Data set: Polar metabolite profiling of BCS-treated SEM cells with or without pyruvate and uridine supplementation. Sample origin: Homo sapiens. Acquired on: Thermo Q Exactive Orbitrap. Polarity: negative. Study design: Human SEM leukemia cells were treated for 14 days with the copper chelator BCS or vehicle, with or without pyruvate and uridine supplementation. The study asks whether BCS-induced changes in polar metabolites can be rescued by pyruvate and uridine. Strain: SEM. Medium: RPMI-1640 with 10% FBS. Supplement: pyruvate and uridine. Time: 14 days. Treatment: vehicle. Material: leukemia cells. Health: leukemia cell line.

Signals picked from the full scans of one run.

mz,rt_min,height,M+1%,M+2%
355.052,8.12,5.0e6,12,3
337.058,8.12,4.9e6,9,2
336.062,8.12,1.4e6,-,-
163.025,8.14,6.3e7,6,1
103.004,8.14,1.5e7,3,1
136.033,8.17,3.5e6,-,-
308.051,8.19,1.7e6,-,-
165.040,8.19,1.8e7,6,1
309.063,8.19,4.2e6,10,3
111.009,8.19,1.8e6,6,-
327.057,8.21,3.6e6,13,4
135.030,8.22,7.5e7,-,-
279.053,8.22,2.7e7,9,2
307.048,8.22,1.7e7,-,-
278.057,8.22,6.8e6,-,-
306.052,8.22,4.3e6,-,-
96.970,8.22,3.6e6,-,-
245.043,8.24,4.0e6,6,-
99.009,8.24,5.5e6,-,-
320.998,8.24,3.9e6,7,10
87.009,8.24,2.1e6,-,-
226.012,8.24,2.0e6,8,34
316.991,8.24,1.5e6,12,12
226.996,8.27,4.4e7,7,32
142.999,8.27,1.1e7,5,4
173.009,8.27,9.2e6,7,-
208.986,8.27,6.1e6,-,-
115.003,8.27,3.8e6,-,-
210.983,8.27,2.0e6,7,-
88.040,8.27,1.7e6,-,-
353.053,8.27,1.3e6,11,-
145.014,8.34,2.4e8,6,1
115.004,8.34,6.7e6,3,-
87.009,8.34,3.0e6,3,-
180.991,8.34,2.9e6,-,-
291.036,8.34,2.6e6,10,3
88.004,8.34,2.2e6,-,-
214.996,8.34,2.1e6,-,-
337.041,8.34,1.9e6,15,4
71.014,8.34,1.8e6,-,-
